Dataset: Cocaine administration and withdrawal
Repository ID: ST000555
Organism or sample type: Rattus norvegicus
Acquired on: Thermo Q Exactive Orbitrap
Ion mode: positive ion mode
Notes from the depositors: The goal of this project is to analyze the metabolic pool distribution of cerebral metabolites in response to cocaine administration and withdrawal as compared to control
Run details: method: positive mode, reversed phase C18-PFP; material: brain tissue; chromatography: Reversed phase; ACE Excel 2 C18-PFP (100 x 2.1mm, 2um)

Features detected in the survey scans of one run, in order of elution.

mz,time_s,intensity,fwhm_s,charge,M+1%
196.1,81,5.8e5,2,1,13
174.2,82,1.5e5,2,-,-
119.1,82,7.6e5,2,1,5
136.1,82,3.2e5,2,1,11
150.9,82,2.2e5,2,-,-
238.1,83,8.7e5,2,1,12
181.1,83,1.3e5,4,-,-
91.0,83,6.4e5,19,-,-
386.0,84,2.4e5,2,-,-
164.2,84,2.1e5,2,1,15
152.1,85,1.6e5,2,-,-
145.2,85,1.3e5,9,-,-
135.1,85,1.4e5,2,-,-
268.1,86,1.4e5,2,-,-
312.7,86,3.2e5,2,-,-
468.4,86,3.0e5,2,1,8
132.1,87,2.6e7,2,1,6
262.8,87,8.8e5,2,1,14
252.1,87,1.6e5,2,-,-
86.3,87,1.4e5,2,-,-
262.2,87,1.3e5,3,-,-
284.1,89,1.6e6,2,1,11
551.7,89,8.0e5,2,1,21
269.0,89,3.2e6,2,1,14
536.8,89,2.7e6,2,1,19
551.9,89,7.4e5,3,1,23
804.4,89,1.5e5,3,1,22
399.2,89,1.7e5,3,-,-
135.1,90,2.8e7,2,1,7
402.8,90,1.4e6,2,1,21
399.7,90,7.1e5,2,-,-
402.1,90,4.8e5,2,-,-
265.2,90,1.7e5,2,-,-
132.2,90,2.3e7,2,1,7
265.9,90,8.8e5,2,1,15
262.8,90,5.7e5,2,1,22
159.1,93,4.3e5,2,1,11
126.2,94,3.4e5,2,1,12
310.2,94,2.7e5,5,1,18
294.1,95,3.3e6,2,1,14
180.2,95,4.2e5,2,-,-
371.1,96,4.2e5,2,1,18
288.1,96,3.2e5,2,1,12
285.0,97,2.5e5,2,1,17
183.1,98,2.3e5,2,-,-
198.1,100,3.4e5,2,1,16
285.0,100,1.8e5,2,-,-
209.1,103,5.0e6,2,1,11
243.3,103,2.2e5,2,1,18
249.1,105,1.4e5,2,-,-
413.9,109,1.4e5,2,1,24
174.1,110,2.2e7,2,1,8
347.0,110,5.6e5,2,1,18
360.1,110,3.4e5,2,1,19
172.3,110,1.6e5,2,-,-
247.1,111,3.5e5,2,1,13
339.0,111,1.4e5,2,-,-
166.1,112,1.9e7,2,1,9
330.9,112,5.3e5,2,1,21
198.1,112,3.8e6,2,1,11
441.7,112,1.7e5,2,1,25
277.1,113,1.6e5,2,1,24
328.1,114,1.3e6,3,1,17
360.2,114,3.2e5,2,1,20
257.1,116,1.4e5,2,1,9
269.1,117,6.5e5,2,1,16
519.9,117,6.1e5,2,1,22
196.1,117,3.3e5,3,-,-
133.1,118,1.8e5,2,-,-
150.1,118,1.5e5,2,-,-
593.8,120,1.7e5,2,1,25
220.1,120,3.6e6,2,1,10
438.6,120,2.8e5,2,-,-
90.4,120,1.8e5,20,-,-
460.9,120,1.7e5,2,1,26
384.2,121,1.9e5,2,-,-
374.9,122,8.0e5,2,1,14
357.4,122,1.9e5,2,-,-
358.0,122,1.3e6,2,1,23
714.9,122,1.9e5,2,1,37
96.1,122,3.1e5,8,-,-
316.3,122,1.9e5,2,1,20
342.0,122,1.4e5,2,1,20
189.1,123,2.1e5,2,1,16
418.0,124,1.5e5,3,-,-
439.0,125,1.9e5,2,1,8
625.4,126,3.3e5,3,-,-
469.4,127,6.5e5,2,-,-
375.8,127,1.7e5,2,-,-
403.2,127,1.4e5,2,1,31
357.9,127,1.8e5,2,1,18
625.1,127,1.7e5,4,-,-
162.1,127,1.6e5,2,-,-
316.1,128,1.4e5,2,1,22
367.1,130,7.5e5,2,1,21
419.0,130,4.4e5,2,1,23
210.2,131,1.3e7,2,1,12
209.2,131,1.3e6,2,-,-
404.9,131,2.8e5,2,1,25
196.2,131,7.4e5,2,1,13
